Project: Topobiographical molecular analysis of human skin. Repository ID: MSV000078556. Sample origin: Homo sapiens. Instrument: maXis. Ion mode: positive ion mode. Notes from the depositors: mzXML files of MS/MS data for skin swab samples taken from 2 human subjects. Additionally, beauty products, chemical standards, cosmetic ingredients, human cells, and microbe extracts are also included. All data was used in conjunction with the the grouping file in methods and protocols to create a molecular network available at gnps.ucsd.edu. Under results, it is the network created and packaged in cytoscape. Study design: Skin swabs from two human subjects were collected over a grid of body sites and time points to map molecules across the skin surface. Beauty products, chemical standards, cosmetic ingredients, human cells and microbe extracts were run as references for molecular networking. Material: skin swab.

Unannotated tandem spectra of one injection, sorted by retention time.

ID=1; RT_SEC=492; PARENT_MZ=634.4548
117.0917 / 35
299.2982 / 32
327.2019 / 38
537.4388 / 310
538.4385 / 122
554.4622 / 999
555.4664 / 325
556.4640 / 47
559.4152 / 122
628.9556 / 53
629.4554 / 31
629.9625 / 40

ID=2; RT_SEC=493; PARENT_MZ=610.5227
161.1154 / 37
177.1163 / 41
221.1392 / 37
227.1454 / 37
227.1933 / 39
275.1682 / 42
298.3123 / 44
304.1645 / 41
311.2940 / 999
312.0021 / 51
312.3005 / 216
350.1921 / 41
355.2103 / 39
417.3354 / 44
425.2684 / 44
425.3463 / 41
485.3796 / 41
529.4141 / 67
531.3657 / 138
556.4053 / 48
561.9011 / 57
562.8676 / 41
564.4172 / 46
572.4146 / 69
593.4617 / 409
594.4677 / 140
595.4612 / 44
607.0891 / 48

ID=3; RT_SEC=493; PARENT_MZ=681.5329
133.0860 / 292
146.0941 / 66
154.1220 / 54
177.1157 / 64
313.2676 / 64
333.1880 / 78
337.1030 / 110
365.1390 / 158
366.1422 / 118
375.2086 / 64
559.4192 / 360
560.4274 / 92
582.4885 / 128
598.4859 / 546
599.4177 / 62
599.4930 / 250
600.4935 / 70
603.4426 / 999
604.4444 / 322
605.4523 / 150
662.4545 / 138
672.9709 / 58
678.3390 / 272
678.4406 / 92
678.4887 / 58
679.2537 / 58
679.3324 / 250
679.4375 / 98

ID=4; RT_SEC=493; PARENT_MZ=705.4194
142.9361 / 90
195.1390 / 78
237.0755 / 84
239.0864 / 208
265.1122 / 93
283.1182 / 156
296.1905 / 87
309.1285 / 87
337.2695 / 134
365.1353 / 246
366.1392 / 87
371.1606 / 100
405.3078 / 81
520.3318 / 78
571.8558 / 84
585.4328 / 999
586.4366 / 398
587.3347 / 112
588.4565 / 78
603.4431 / 165
604.4475 / 215
605.4458 / 115
617.3224 / 93
625.4315 / 152
626.4931 / 96
627.5437 / 87
702.9530 / 87
703.5090 / 112

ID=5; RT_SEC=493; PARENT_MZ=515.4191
105.0331 / 420
109.0987 / 238
123.0431 / 227
141.1173 / 465
151.1072 / 182
161.0978 / 227
162.0303 / 216
169.0904 / 227
177.0906 / 999
201.1135 / 227
227.1334 / 216
233.1929 / 261
236.1654 / 272
251.1962 / 295
283.2717 / 238
311.2686 / 295
327.2567 / 216
377.1924 / 159
384.3262 / 295
419.3550 / 216
446.3176 / 216
467.8107 / 284
477.3117 / 193
512.4008 / 170
513.2385 / 170
513.3126 / 216
513.3557 / 148

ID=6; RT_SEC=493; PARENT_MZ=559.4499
105.0686 / 260
112.0864 / 190
112.1180 / 200
117.0929 / 370
221.1182 / 210
226.1875 / 210
227.1247 / 610
233.0896 / 200
249.1501 / 250
273.2029 / 200
285.1674 / 220
301.1726 / 230
315.1767 / 460
328.2069 / 220
355.2809 / 809
356.2872 / 290
426.3351 / 210
453.3298 / 210
455.3361 / 999
456.3387 / 670
471.3737 / 220
500.8339 / 290
508.8594 / 230
510.3485 / 220
511.3531 / 240
525.3788 / 670
544.3996 / 220
557.4756 / 270

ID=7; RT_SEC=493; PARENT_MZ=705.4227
142.9382 / 94
175.1309 / 89
195.0604 / 75
239.0840 / 181
241.1026 / 63
243.1174 / 55
253.1041 / 46
283.1118 / 74
287.1519 / 72
309.1274 / 61
361.2736 / 55
365.1370 / 110
405.2924 / 95
541.4114 / 74
582.4957 / 94
585.4344 / 999
586.4332 / 409
587.4329 / 95
601.4268 / 60
603.4534 / 52
604.4498 / 162
605.4492 / 181
606.4606 / 51
617.3320 / 47
625.4235 / 89
663.4918 / 61
703.4272 / 47
703.4805 / 47

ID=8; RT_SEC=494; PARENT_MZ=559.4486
119.0902 / 241
123.1157 / 265
125.0891 / 241
141.0535 / 253
147.1124 / 253
159.1155 / 349
206.1407 / 325
226.0978 / 301
227.1281 / 626
230.9758 / 265
235.1613 / 241
261.0540 / 241
263.1365 / 301
267.1605 / 445
311.2861 / 409
315.1836 / 999
355.2831 / 554
392.7465 / 265
434.2326 / 265
455.3363 / 855
456.3454 / 277
508.8540 / 277
523.4021 / 289
525.3754 / 494
526.3798 / 397
556.4663 / 337
557.3862 / 385
557.9070 / 313

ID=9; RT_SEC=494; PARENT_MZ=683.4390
227.1262 / 65
413.2167 / 41
415.2349 / 41
483.3666 / 62
559.4162 / 271
560.4221 / 106
599.4847 / 72
600.4925 / 49
603.4438 / 999
604.4478 / 341
605.4498 / 79
653.4638 / 46

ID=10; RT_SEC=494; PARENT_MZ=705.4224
142.9383 / 72
195.0604 / 93
227.1963 / 34
239.0855 / 109
265.1021 / 102
283.1129 / 72
287.1447 / 74
309.1321 / 74
361.2667 / 35
365.1401 / 41
405.2953 / 34
541.4058 / 42
585.4340 / 999
586.4348 / 220
587.4422 / 71
588.4375 / 41
601.4287 / 62
602.4309 / 35
603.4464 / 46
604.4474 / 83
605.4526 / 93
625.4227 / 54

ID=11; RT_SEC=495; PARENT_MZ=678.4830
581.4621 / 167
582.4877 / 42
598.4901 / 999
599.4916 / 345
600.4933 / 115
603.4449 / 296

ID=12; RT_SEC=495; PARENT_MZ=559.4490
95.0873 / 274
111.1182 / 297
131.0693 / 297
141.1135 / 285
148.1052 / 238
150.1154 / 274
167.1776 / 262
189.1616 / 285
192.1263 / 250
227.0375 / 262
231.1808 / 285
237.1228 / 274
276.1586 / 250
299.2883 / 285
326.2577 / 274
389.1536 / 297
395.7309 / 262
478.3445 / 297
499.3773 / 309
500.3412 / 535
500.8329 / 428
501.3386 / 250
508.8740 / 452
509.3644 / 464
511.3327 / 999
511.8386 / 285
512.3370 / 250
556.4008 / 321

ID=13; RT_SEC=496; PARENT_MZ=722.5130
197.1550 / 34
227.2023 / 133
430.1368 / 30
581.3293 / 34
598.4930 / 47
599.5089 / 37
625.4919 / 140
626.5181 / 215
627.5315 / 76
642.5154 / 999
643.5195 / 442
644.5276 / 101
647.4676 / 114

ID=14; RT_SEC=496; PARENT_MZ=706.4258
142.9390 / 99
151.0310 / 40
177.0542 / 32
195.0621 / 37
221.0757 / 37
237.0721 / 45
239.0865 / 133
243.1185 / 83
265.1028 / 53
278.2573 / 30
283.1140 / 75
287.1442 / 61
309.1293 / 66
361.2741 / 43
365.1361 / 93
405.2964 / 71
497.3787 / 37
541.4073 / 42
585.4340 / 999
586.4362 / 395
587.4382 / 102
601.4307 / 58
605.4523 / 53
625.4300 / 55
625.4921 / 44

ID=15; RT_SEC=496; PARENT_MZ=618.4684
133.0857 / 168
163.0747 / 34
166.0869 / 34
177.1095 / 57
221.1449 / 57
284.2086 / 34
295.7015 / 40
297.3105 / 37
349.1884 / 37
377.2198 / 41
421.2434 / 57
484.2897 / 36
537.4350 / 187
538.4397 / 115
543.3798 / 38
569.3121 / 33
572.4143 / 105
572.9192 / 45
606.9403 / 174
607.4456 / 198
609.4116 / 122
609.9227 / 53
610.9261 / 41
615.4560 / 965
615.7839 / 37
615.9573 / 999
616.4603 / 452
616.9550 / 185

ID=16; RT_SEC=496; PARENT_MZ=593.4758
102.0674 / 163
117.0906 / 95
124.0806 / 81
133.0858 / 611
144.0765 / 112
146.0940 / 102
177.1128 / 213
215.1330 / 83
221.1373 / 148
385.3654 / 75
459.8040 / 83
461.7672 / 71
497.3845 / 77
511.4361 / 73
515.3896 / 71
542.3961 / 71
544.8846 / 114
550.4081 / 79
550.9131 / 77
552.8798 / 85
584.9284 / 999
585.4299 / 575
585.9315 / 215
586.4347 / 177
587.4060 / 189
587.9090 / 144
588.4202 / 81
590.4379 / 118

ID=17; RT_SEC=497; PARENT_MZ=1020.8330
115.0739 / 276
115.1107 / 355
133.0983 / 368
159.1344 / 263
173.1528 / 710
174.1553 / 289
225.1154 / 276
231.1961 / 644
232.1980 / 302
233.1735 / 329
289.2435 / 460
315.1531 / 329
323.2516 / 276
347.2781 / 999
368.2172 / 329
463.3611 / 276
506.2159 / 316
636.9671 / 302
643.4564 / 276
705.3979 / 355
881.4781 / 302
883.4766 / 408
927.6011 / 907
928.6031 / 342
1003.7442 / 513
1004.7519 / 447
1016.5840 / 289
1017.7479 / 302

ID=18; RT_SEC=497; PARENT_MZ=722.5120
177.1111 / 31
227.1976 / 93
251.0471 / 44
365.1303 / 60
625.4877 / 88
626.5120 / 166
627.5193 / 61
642.5149 / 999
643.5176 / 326
644.5186 / 133
647.4700 / 141
714.4697 / 46
719.4918 / 48

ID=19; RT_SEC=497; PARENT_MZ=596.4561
117.0910 / 47
133.0867 / 235
144.0773 / 52
177.1128 / 56
318.2064 / 37
355.7935 / 41
377.2071 / 53
399.2825 / 57
457.3159 / 48
458.7879 / 47
459.2873 / 53
550.4036 / 94
550.9030 / 40
551.4055 / 57
553.3837 / 66
569.3102 / 49
584.9294 / 205
585.4309 / 274
585.9320 / 102
586.4363 / 71
587.4091 / 94
587.9089 / 84
593.4427 / 999
593.9439 / 926
594.1956 / 47
594.4449 / 636
594.9483 / 183

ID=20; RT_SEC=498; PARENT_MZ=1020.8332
115.1131 / 366
117.0910 / 240
173.1538 / 999
175.1599 / 160
177.1521 / 167
215.1604 / 140
224.1440 / 140
231.1935 / 340
277.2069 / 146
289.2366 / 646
291.2180 / 146
331.2394 / 140
347.2764 / 313
348.2774 / 146
521.4164 / 146
537.7772 / 180
576.8780 / 173
749.4235 / 173
882.4927 / 433
927.5995 / 513
928.6062 / 200
1003.7477 / 306
1004.7573 / 213
1005.7719 / 193
1009.0709 / 146
1012.3071 / 167
1017.4674 / 213
1018.5860 / 153

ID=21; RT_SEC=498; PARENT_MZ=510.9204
115.1113 / 574
118.0943 / 234
159.1155 / 134
173.1532 / 999
174.1562 / 180
175.1343 / 310
185.1335 / 249
214.1571 / 337
231.1946 / 344
233.1730 / 302
243.1782 / 165
251.1857 / 191
270.2261 / 142
272.6971 / 165
289.2384 / 153
298.7404 / 145
299.2428 / 191
301.2176 / 157
347.2729 / 176
365.2912 / 145
453.8405 / 142
462.3475 / 306
462.8520 / 406
464.8308 / 432
465.3327 / 157
508.3692 / 195
508.8496 / 153
509.3618 / 157

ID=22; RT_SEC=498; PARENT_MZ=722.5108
117.0917 / 33
189.1616 / 35
227.2010 / 123
228.1996 / 39
283.2608 / 38
415.2566 / 53
499.3063 / 41
625.4846 / 133
626.4994 / 111
627.5086 / 35
642.5146 / 999
643.5184 / 413
644.5170 / 129
645.5253 / 58
647.4719 / 219
713.9802 / 36
716.9592 / 30
719.4698 / 35
720.3245 / 41
720.4907 / 37

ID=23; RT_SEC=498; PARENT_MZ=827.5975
730.5687 / 999
731.5727 / 350
732.5735 / 94
735.5228 / 649
736.5256 / 105
825.3832 / 39
825.5448 / 32

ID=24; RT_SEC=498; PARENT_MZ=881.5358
95.0873 / 70
111.0805 / 109
175.1197 / 79
199.0943 / 70
309.2808 / 76
364.2944 / 70
399.2151 / 79
428.2544 / 79
439.3555 / 115
441.3559 / 109
512.4258 / 79
674.4921 / 94
717.4975 / 82
749.4083 / 422
750.3969 / 85
761.5395 / 999
762.5373 / 352
763.5430 / 182
779.5460 / 337
780.5530 / 832
781.5579 / 595
782.5620 / 103
793.4290 / 197
794.4495 / 109
795.4369 / 112
801.5934 / 140
878.9042 / 70
879.4296 / 137

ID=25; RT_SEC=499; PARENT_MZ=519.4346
115.1120 / 248
117.0913 / 107
173.1529 / 619
174.1554 / 75
175.1326 / 89
185.1365 / 95
214.1573 / 118
231.1949 / 257
233.1756 / 85
243.1762 / 190
269.7211 / 174
272.1970 / 109
272.7063 / 48
289.2344 / 92
298.7421 / 170
301.2170 / 91
327.7620 / 81
347.2787 / 68
405.3193 / 71
463.3595 / 51
510.8923 / 999
511.3932 / 649
511.8962 / 202
512.3970 / 70
512.8964 / 48
513.3690 / 341
513.8699 / 278
514.3729 / 79

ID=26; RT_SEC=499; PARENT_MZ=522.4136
115.1122 / 333
117.0905 / 152
173.1544 / 672
174.1559 / 93
175.1349 / 132
214.1545 / 239
231.1946 / 185
233.1721 / 105
243.1774 / 265
269.7183 / 236
272.1960 / 127
289.2377 / 142
301.2175 / 185
327.7553 / 140
405.3211 / 113
463.3648 / 107
484.3717 / 95
484.8657 / 127
510.8931 / 999
511.3936 / 872
511.8984 / 310
513.3678 / 771
513.8714 / 545
514.3715 / 241
519.4049 / 551
519.9055 / 637
520.4040 / 224
520.9122 / 148

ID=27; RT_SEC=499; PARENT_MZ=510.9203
115.1119 / 337
117.0903 / 311
173.1529 / 999
174.1576 / 253
175.1311 / 235
214.1538 / 413
231.1968 / 542
233.1729 / 440
234.1763 / 200
241.2017 / 253
251.1868 / 160
269.7199 / 293
270.2193 / 218
272.2005 / 200
298.7414 / 187
301.2201 / 355
347.2788 / 164
405.3213 / 151
407.3199 / 160
429.2906 / 173
462.3546 / 786
462.8514 / 444
463.3607 / 147
464.8258 / 449
465.3371 / 324
507.3663 / 253
508.3693 / 173
509.3841 / 160

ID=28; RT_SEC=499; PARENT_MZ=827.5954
336.7186 / 35
713.5374 / 32
730.5687 / 999
731.5695 / 425
732.5767 / 198
733.5718 / 31
735.5241 / 913
736.5294 / 95
810.5300 / 31
823.6026 / 34
826.0121 / 34

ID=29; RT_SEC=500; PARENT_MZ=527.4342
102.0677 / 129
133.0848 / 153
134.0888 / 72
171.1000 / 91
232.1333 / 67
243.1498 / 69
245.1352 / 112
274.1857 / 67
341.3011 / 67
342.1874 / 67
342.3162 / 67
377.2171 / 88
384.2330 / 108
385.3626 / 74
393.2513 / 103
421.2464 / 112
484.8676 / 69
511.3965 / 134
518.8876 / 956
519.3930 / 999
519.8937 / 253
521.3681 / 299
521.8657 / 260
522.3651 / 93
524.3594 / 504
524.8620 / 741
525.3652 / 318
525.4166 / 69

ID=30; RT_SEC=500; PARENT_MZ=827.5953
133.0848 / 47
177.1097 / 49
251.0777 / 38
316.9169 / 32
324.3250 / 36
688.0284 / 34
730.5666 / 879
731.5712 / 483
732.5703 / 165
735.5222 / 999
736.5259 / 143
811.5137 / 33
815.4487 / 41
825.3780 / 44

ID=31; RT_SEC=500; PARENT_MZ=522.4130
115.1108 / 315
116.1142 / 152
117.0898 / 340
173.1568 / 590
175.1315 / 199
177.1115 / 152
214.1538 / 166
231.1953 / 210
232.2023 / 145
233.1740 / 199
243.1763 / 315
272.1918 / 232
298.7379 / 206
299.2456 / 159
484.3633 / 145
484.8633 / 174
510.8925 / 948
511.3933 / 999
511.7892 / 138
511.8973 / 572
513.3696 / 662
513.8689 / 463
514.3699 / 174
519.4076 / 517
519.9056 / 756
520.4052 / 221

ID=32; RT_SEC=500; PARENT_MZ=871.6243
119.0859 / 32
133.0869 / 66
177.1111 / 51
185.0715 / 33
215.1257 / 80
223.1124 / 30
227.2015 / 37
233.1141 / 30
314.2856 / 33
321.1178 / 33
325.2602 / 41
507.3772 / 51
536.2985 / 32
751.5000 / 42
774.5936 / 999
775.5967 / 547
776.5964 / 196
779.5516 / 847
780.5578 / 192
855.5501 / 34
859.5029 / 33
869.5915 / 41

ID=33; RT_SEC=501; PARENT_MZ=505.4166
102.0649 / 56
117.0938 / 75
124.0860 / 68
133.0835 / 90
175.1295 / 87
177.1096 / 58
179.0304 / 60
199.1306 / 60
210.1159 / 58
233.1742 / 92
291.2159 / 97
361.9415 / 58
362.2258 / 60
362.2706 / 63
371.2404 / 58
373.2122 / 102
377.8009 / 65
456.8209 / 58
465.3326 / 73
488.3669 / 65
496.8758 / 999
497.3767 / 568
497.8749 / 343
498.3785 / 92
499.3512 / 411
499.8593 / 165
500.3605 / 143
502.7772 / 60

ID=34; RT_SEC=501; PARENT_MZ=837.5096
107.9699 / 125
138.0917 / 89
181.1194 / 89
227.1992 / 89
237.0706 / 97
239.0846 / 85
255.0625 / 89
261.1085 / 85
283.1057 / 93
287.1419 / 113
298.7381 / 97
577.9382 / 89
673.4930 / 93
714.5781 / 89
717.5099 / 999
718.5097 / 532
720.5289 / 105
733.5049 / 109
735.5159 / 242
736.5248 / 532
737.5295 / 483
738.5240 / 346
749.4146 / 169
757.5819 / 101
778.6000 / 145
779.7432 / 89
787.4177 / 97
835.5983 / 157

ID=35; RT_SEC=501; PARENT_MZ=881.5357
112.0906 / 168
156.0829 / 176
255.0371 / 168
289.1905 / 202
340.9672 / 185
522.8698 / 176
537.4449 / 168
622.4191 / 168
625.7518 / 202
627.4389 / 185
704.9065 / 210
737.5219 / 176
740.7433 / 168
749.3937 / 176
760.3731 / 168
761.5400 / 924
762.5381 / 823
779.5538 / 353
780.5465 / 932
780.6428 / 252
781.5568 / 999
782.5562 / 470
793.4326 / 529
794.4277 / 210
870.6184 / 176
877.6342 / 244
878.3928 / 193
879.6006 / 445

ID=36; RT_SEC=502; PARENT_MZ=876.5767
418.1886 / 31
752.4973 / 31
761.5399 / 70
762.5696 / 59
774.5922 / 73
775.5930 / 146
776.6002 / 38
777.6026 / 42
779.5485 / 999
780.5482 / 403
781.5532 / 98
793.4325 / 55
857.5800 / 43
859.5007 / 34
873.5602 / 38
874.6450 / 102

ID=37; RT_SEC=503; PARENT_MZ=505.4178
133.0838 / 147
144.0802 / 81
177.1142 / 81
199.1431 / 75
261.2597 / 75
274.1765 / 78
297.3125 / 81
314.8011 / 69
318.1922 / 75
334.2786 / 75
342.3443 / 83
358.2692 / 69
362.7273 / 78
365.1431 / 81
366.0381 / 72
370.7354 / 112
393.3141 / 69
460.2859 / 75
467.3424 / 98
496.5379 / 81
496.8755 / 999
497.3046 / 72
497.3808 / 875
497.8756 / 144
498.3769 / 89
499.3565 / 271
499.8557 / 227
500.3569 / 92

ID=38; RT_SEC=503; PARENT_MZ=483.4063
109.1029 / 81
129.0581 / 95
133.0822 / 144
177.1086 / 81
183.2125 / 81
221.1359 / 98
283.2606 / 81
292.7311 / 98
298.1747 / 88
340.2086 / 312
341.2244 / 81
341.3400 / 102
348.7199 / 84
348.7557 / 84
349.2198 / 84
351.7020 / 102
401.2727 / 123
463.3687 / 123
466.8506 / 133
474.8605 / 999
474.9415 / 88
475.3630 / 662
475.8649 / 119
477.3414 / 743
477.8430 / 554
478.3397 / 154
481.3367 / 91
481.3754 / 105

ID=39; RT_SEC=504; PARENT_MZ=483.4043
107.0917 / 91
131.0693 / 88
141.1123 / 141
177.1121 / 123
221.1407 / 151
243.1520 / 91
279.1954 / 102
298.1737 / 120
333.2000 / 91
340.2079 / 229
340.7179 / 137
348.7231 / 116
351.1986 / 141
369.2939 / 91
385.3743 / 120
433.8103 / 91
441.2576 / 116
463.3880 / 109
466.8495 / 109
474.8615 / 999
475.3693 / 679
475.8726 / 172
476.3537 / 95
477.3401 / 718
477.8403 / 302
478.3504 / 155
481.2462 / 176
481.3457 / 109

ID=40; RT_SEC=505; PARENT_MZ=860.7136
121.1022 / 393
161.1156 / 344
177.1131 / 802
182.1003 / 377
184.0748 / 393
203.1857 / 344
221.1381 / 360
227.1216 / 344
227.2089 / 606
228.2034 / 344
231.1936 / 360
269.7308 / 410
288.1674 / 344
337.2223 / 360
368.2556 / 410
430.3225 / 344
480.3515 / 360
554.8218 / 360
586.4730 / 410
637.4794 / 344
645.4202 / 459
723.5087 / 360
843.6444 / 999
844.6454 / 442
857.6362 / 377
857.7964 / 377
858.5818 / 622
858.6428 / 737

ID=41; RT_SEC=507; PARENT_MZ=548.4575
115.1119 / 187
117.0887 / 106
173.1534 / 298
174.1615 / 90
175.1376 / 94
185.1390 / 106
214.1584 / 90
231.1965 / 167
233.1724 / 232
269.7229 / 94
295.2245 / 114
298.7362 / 208
303.9635 / 94
327.7605 / 110
328.2682 / 90
357.4133 / 90
367.3382 / 184
386.3115 / 90
475.8433 / 110
511.2338 / 147
539.7132 / 122
539.9118 / 999
540.4140 / 718
540.9136 / 249
541.4116 / 220
542.3858 / 285
542.8975 / 212
543.3978 / 163

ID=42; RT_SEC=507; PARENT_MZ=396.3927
105.0692 / 906
109.1023 / 323
113.1329 / 291
117.0680 / 541
119.0845 / 385
121.0995 / 364
131.0854 / 604
133.0975 / 572
143.0868 / 427
145.0994 / 843
147.1165 / 562
157.1016 / 333
159.1172 / 874
160.1209 / 427
165.1657 / 625
185.1272 / 375
241.1943 / 718
255.2100 / 302
256.2121 / 458
262.2601 / 312
275.2668 / 416
276.2783 / 510
287.2732 / 302
289.2868 / 416
297.2607 / 510
377.3260 / 458
393.2988 / 448
394.2991 / 999

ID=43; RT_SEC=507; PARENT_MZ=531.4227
85.0807 / 92
112.0850 / 212
115.0728 / 85
117.0887 / 74
133.0845 / 74
133.1029 / 78
141.1140 / 999
142.1162 / 205
173.1553 / 60
175.1345 / 102
217.1100 / 74
233.1777 / 74
263.9693 / 67
295.2640 / 67
341.2329 / 95
370.3070 / 81
390.3272 / 67
407.2977 / 56
415.2614 / 67
420.0938 / 78
423.3192 / 71
463.2509 / 67
471.3091 / 67
480.2772 / 74
485.4629 / 71
493.3951 / 56
528.3965 / 67
529.3907 / 53

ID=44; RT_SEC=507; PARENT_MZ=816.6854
133.0874 / 118
157.1255 / 112
177.1131 / 68
178.1113 / 68
181.1891 / 84
199.1644 / 84
227.1214 / 71
227.1944 / 102
233.1626 / 81
237.1136 / 68
265.1734 / 78
309.1896 / 180
341.3441 / 84
353.2160 / 118
385.3663 / 121
389.9463 / 68
397.2353 / 74
413.2677 / 109
429.2406 / 999
430.2440 / 164
431.2313 / 74
547.3310 / 115
551.3008 / 68
798.0145 / 74
799.6202 / 515
800.1221 / 74
800.6162 / 155
814.6230 / 102

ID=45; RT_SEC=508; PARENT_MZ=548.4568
115.1126 / 89
117.0902 / 140
173.1536 / 349
174.1584 / 50
175.1340 / 85
214.1557 / 62
231.1951 / 110
233.1737 / 170
234.1784 / 51
241.2012 / 70
243.1797 / 54
269.7187 / 82
270.7253 / 63
272.1980 / 71
289.2378 / 109
298.7387 / 137
301.7236 / 45
327.7583 / 120
330.2382 / 115
413.2760 / 78
482.3706 / 62
539.4968 / 50
539.9122 / 999
540.4124 / 498
540.9167 / 187
541.4215 / 127
542.3906 / 301
542.8951 / 172

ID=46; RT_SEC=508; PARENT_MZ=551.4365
115.1120 / 196
117.0910 / 112
173.1538 / 470
174.1549 / 99
175.1324 / 88
203.1617 / 80
231.1943 / 138
233.1766 / 241
243.1761 / 155
269.7165 / 178
272.1992 / 129
289.2358 / 122
298.7437 / 118
301.7145 / 120
327.7697 / 90
429.2834 / 133
539.9126 / 754
540.4129 / 588
540.9153 / 423
541.4138 / 97
542.3900 / 395
542.8901 / 268
543.3945 / 183
543.8932 / 112
548.4252 / 601
548.9264 / 999
549.4266 / 500
549.9276 / 167

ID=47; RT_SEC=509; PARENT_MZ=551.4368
115.1116 / 319
117.0899 / 163
173.1532 / 500
214.1537 / 131
231.1932 / 229
233.1726 / 96
241.1989 / 83
243.1759 / 141
269.7188 / 178
272.1954 / 103
289.2387 / 98
291.2170 / 93
298.7388 / 112
299.2406 / 111
301.2229 / 151
371.2389 / 82
539.9125 / 571
540.4153 / 999
540.9139 / 396
541.4106 / 185
542.3903 / 465
542.8911 / 323
543.3924 / 202
543.8960 / 119
548.4255 / 625
548.9277 / 972
549.4303 / 532
549.9279 / 166

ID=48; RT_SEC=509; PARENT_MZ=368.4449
111.0417 / 149
111.1181 / 197
190.0978 / 197
203.0693 / 157
223.1687 / 157
261.9284 / 181
276.2146 / 149
324.3209 / 102
366.1401 / 999

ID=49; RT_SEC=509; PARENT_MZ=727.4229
143.1057 / 79
158.1064 / 94
171.0791 / 75
211.2327 / 82
213.1151 / 97
213.1644 / 94
214.1525 / 86
215.1399 / 86
221.1418 / 97
233.1807 / 109
288.2143 / 79
296.2246 / 82
326.2360 / 97
337.1046 / 999
337.1672 / 94
338.1075 / 131
349.7569 / 90
364.1614 / 101
381.2325 / 101
435.3435 / 86
485.2218 / 101
523.1746 / 79
579.4975 / 79
603.4401 / 97
673.4673 / 86
711.5661 / 109
724.0346 / 127
724.5216 / 213

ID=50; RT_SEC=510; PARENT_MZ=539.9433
101.0942 / 78
115.1108 / 402
116.1158 / 83
117.0898 / 154
173.1530 / 999
174.1584 / 165
175.1306 / 153
185.1340 / 134
214.1533 / 135
231.1961 / 318
233.1745 / 218
241.2020 / 119
243.1759 / 216
269.7184 / 461
270.2195 / 213
272.1983 / 165
289.2379 / 210
291.2204 / 84
298.7373 / 332
299.2376 / 154
301.2153 / 81
327.7643 / 126
330.7364 / 76
347.2806 / 80
356.7809 / 148
385.7949 / 86
405.3179 / 86
531.8987 / 81

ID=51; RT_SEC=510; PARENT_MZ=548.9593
115.1115 / 178
117.0903 / 127
173.1530 / 275
175.1333 / 38
214.1538 / 83
231.1956 / 146
233.1733 / 108
241.2009 / 51
243.1772 / 70
251.1855 / 46
269.7197 / 176
270.2163 / 50
272.1960 / 84
289.2369 / 62
298.7419 / 83
301.2173 / 59
327.7613 / 71
330.2410 / 39
356.7815 / 52
385.8058 / 40
405.3206 / 109
539.9127 / 999
540.4141 / 652
540.9175 / 179
541.4171 / 78
542.3906 / 317
542.8918 / 182
543.3890 / 74
